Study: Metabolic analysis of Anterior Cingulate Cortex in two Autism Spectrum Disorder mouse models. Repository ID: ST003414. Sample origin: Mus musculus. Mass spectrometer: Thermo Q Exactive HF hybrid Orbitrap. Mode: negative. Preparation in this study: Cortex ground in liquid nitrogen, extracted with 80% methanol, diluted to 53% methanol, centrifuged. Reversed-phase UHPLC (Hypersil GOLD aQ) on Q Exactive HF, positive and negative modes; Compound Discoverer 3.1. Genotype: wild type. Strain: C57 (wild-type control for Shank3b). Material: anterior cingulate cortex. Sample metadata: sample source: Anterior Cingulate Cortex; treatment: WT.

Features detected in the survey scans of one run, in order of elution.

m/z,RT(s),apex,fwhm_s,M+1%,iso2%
235.908,526,1.8e5,11,-,-
116.906,526,1.7e5,1,-,-
115.945,526,1.5e5,5,-,-
458.162,528,2.3e5,5,22,-
383.941,528,1.9e5,301,-,-
236.040,528,1.9e5,2,-,-
997.169,528,1.5e5,5,127,-
115.945,529,2.0e5,3,-,-
235.912,530,1.4e5,4,-,-
235.040,531,1.4e5,7,-,-
115.943,532,2.4e5,5,-,-
236.038,532,1.8e5,7,-,-
116.951,532,1.7e5,7,-,-
235.988,532,1.1e5,2,-,-
115.923,534,2.5e5,6,-,-
991.494,535,3.9e5,4,-,-
116.907,535,1.8e5,2,-,-
708.066,535,1.2e5,5,-,-
991.695,535,3.8e5,5,-,-
115.898,535,2.5e5,6,-,-
116.906,535,1.9e5,9,-,-
1253.349,535,1.2e5,4,239,-
235.963,535,1.1e5,9,-,-
1254.099,535,2.4e5,4,-,-
825.910,535,1.3e5,3,117,-
708.208,535,1.0e5,4,-,-
137.765,535,1.0e5,5,-,-
991.294,535,2.4e5,5,54,-
991.895,536,2.7e5,5,-,-
236.036,536,1.4e5,4,-,-
1239.118,536,8.5e5,5,-,-
1240.872,536,3.8e5,5,-,-
325.024,536,1.9e5,4,-,-
1241.123,536,1.8e5,4,-,-
236.042,536,1.5e5,4,-,-
288.219,536,1.5e5,6,-,-
991.093,536,1.4e5,3,-,-
1245.114,536,1.3e5,3,-,-
137.737,536,1.0e5,4,-,-
708.351,536,1.0e5,4,-,-
1253.598,536,2.3e5,5,59,-
992.095,536,1.7e5,5,-,-
707.922,536,1.3e5,3,-,-
231.064,536,1.0e5,3,-,-
326.021,537,2.7e5,4,-,-
826.078,537,1.4e5,5,-,-
264.910,537,1.0e5,65,-,-
235.041,538,1.5e5,7,-,-
273.128,538,2.0e5,4,-,-
115.916,538,1.3e5,2,-,-
185.119,538,2.0e5,5,-,-
236.039,539,1.7e5,3,-,-
235.969,540,2.0e5,3,-,-
235.911,540,1.4e5,1,-,-
116.931,541,1.7e5,5,-,-
1185.350,541,4.4e5,5,117,-
1185.099,542,1.8e5,4,-,-
235.906,542,1.5e5,7,-,-
1153.586,542,1.2e5,7,-,-
116.933,542,1.0e5,7,-,-
1185.600,542,5.4e5,5,72,-
115.944,542,2.5e5,4,-,-
116.952,542,1.7e5,3,-,-
236.041,542,1.7e5,4,-,-
115.925,542,1.7e5,12,-,-
116.933,542,1.2e5,12,-,-
115.899,544,2.6e5,2,-,-
115.916,544,1.1e5,7,-,-
115.898,545,2.6e5,4,-,-
115.945,545,1.8e5,2,-,-
116.906,545,1.7e5,5,-,-
236.043,545,1.2e5,6,-,-
115.916,546,1.3e5,3,-,-
234.911,546,1.0e5,9,-,-
138.020,546,8.9e5,5,-,-
235.988,547,1.2e5,6,-,-
1334.860,547,1.1e5,5,86,-
214.145,548,3.7e5,4,15,-
115.943,548,2.6e5,6,-,-
236.038,548,1.7e5,4,-,-
115.916,548,1.2e5,8,-,-
235.908,549,1.7e5,9,-,-
462.193,549,1.6e5,6,29,-
1335.111,549,1.1e5,4,-,-
384.939,552,1.5e5,315,-,-
235.906,554,1.5e5,2,-,-
115.942,554,2.1e5,3,-,-
235.988,555,1.3e5,4,-,-
235.910,555,1.6e5,10,-,-
234.913,555,9.9e4,11,-,-
236.043,556,1.4e5,3,-,-
115.899,557,2.6e5,5,-,-
115.944,559,2.6e5,5,-,-
116.905,559,1.5e5,3,14,-
116.951,559,1.4e5,3,-,-
235.906,559,1.4e5,4,-,-
235.040,559,1.4e5,4,-,-
235.988,559,1.3e5,5,-,-
214.875,559,1.1e5,181,-,-
987.494,560,1.3e5,4,-,-
115.916,560,1.3e5,12,-,-
1182.598,561,2.1e5,3,127,-
115.900,561,2.0e5,2,-,-
235.912,561,1.2e5,2,-,-
115.944,561,2.6e5,3,-,-
115.924,561,2.2e5,3,-,-
116.952,561,1.7e5,11,-,-
116.931,561,1.4e5,3,-,-
144.046,561,3.2e5,6,9,-
235.908,562,1.6e5,3,-,-
234.910,562,1.0e5,4,-,-
1182.849,562,2.1e5,5,74,-
1183.601,562,1.2e5,4,-,-
115.943,563,2.5e5,3,-,-
116.951,563,1.6e5,4,-,-
236.037,563,1.6e5,3,-,-
115.900,563,2.1e5,1,-,-
116.907,563,1.3e5,1,-,-
160.939,564,2.2e5,2,-,-
115.898,564,2.7e5,2,-,-
116.906,564,1.7e5,2,-,-
235.910,564,1.6e5,5,-,-
159.103,564,1.6e5,5,-,-
115.925,565,2.2e5,17,-,-
116.932,565,1.8e5,8,-,-
116.907,565,1.5e5,5,-,-
1233.630,566,1.4e5,4,-,-
1232.377,566,1.0e5,4,-,-
1232.628,567,2.6e5,5,127,-
236.042,567,1.5e5,6,-,-
115.899,567,2.7e5,4,-,-
1232.878,567,3.6e5,4,24,-
1233.379,567,2.5e5,4,-,-
116.933,568,1.5e5,9,-,-
235.988,568,1.2e5,8,-,-
115.944,569,2.7e5,2,-,-
115.916,569,1.2e5,10,-,-
116.952,570,1.7e5,4,-,-
115.898,571,2.5e5,2,13,-
235.907,571,1.5e5,2,-,-
115.943,571,2.5e5,5,-,-
231.870,571,2.2e5,244,-,-
819.948,572,1.7e5,3,-,-
115.917,572,9.9e4,1,-,-
115.944,573,2.8e5,3,-,-
236.042,573,1.6e5,3,-,-
115.916,573,1.3e5,7,-,-
851.485,574,2.7e5,2,-,-
962.636,574,2.1e5,1,-,-
235.909,574,1.4e5,5,-,-
820.023,574,1.6e5,3,-,-
116.933,575,1.6e5,4,-,-
962.768,575,1.4e5,6,-,-
790.593,575,1.6e5,7,-,-
962.592,575,1.4e5,3,-,-
115.898,575,2.8e5,6,-,-
819.910,575,2.3e5,2,-,-
885.706,575,2.1e5,5,-,-
851.563,575,1.2e5,8,-,-
790.771,575,1.1e5,2,-,-
962.722,575,2.2e5,5,-,-
885.626,575,2.1e5,8,-,-
885.465,575,1.7e5,4,-,-
851.640,575,1.5e5,3,-,-
922.442,575,1.4e5,8,-,-
235.906,575,1.2e5,3,-,-
885.666,576,1.7e5,2,-,-
851.331,576,1.4e5,4,-,-
851.447,576,1.3e5,3,-,-
790.557,576,1.2e5,2,-,-
851.522,576,2.4e5,2,-,-
885.585,576,1.9e5,8,-,-
235.040,576,1.7e5,4,-,-
763.434,576,1.4e5,3,-,-
1006.436,576,1.2e5,3,-,-
115.943,576,2.6e5,3,-,-
885.744,576,1.6e5,2,-,-
885.383,576,1.4e5,5,-,-
885.829,576,1.2e5,4,-,-
962.853,576,1.1e5,5,-,-
115.916,577,1.5e5,5,-,-
820.061,577,1.4e5,3,-,-
1134.050,577,1.2e5,5,-,-
922.401,577,1.1e5,3,-,-
115.916,577,1.3e5,3,-,-
763.192,577,1.1e5,2,-,-
160.973,577,1.1e5,8,-,-
115.944,577,2.9e5,3,-,-
763.296,577,1.5e5,8,-,-
922.526,577,1.8e5,4,-,-
236.038,577,1.5e5,5,-,-
962.676,577,1.4e5,4,-,-
820.022,578,2.1e5,1,-,-
115.925,578,2.0e5,13,-,-
819.986,578,1.8e5,4,-,-
885.545,578,1.8e5,6,-,-
922.609,578,1.7e5,4,-,-
851.369,578,1.4e5,5,-,-
115.927,578,1.3e5,2,-,-
819.874,578,2.2e5,2,-,-
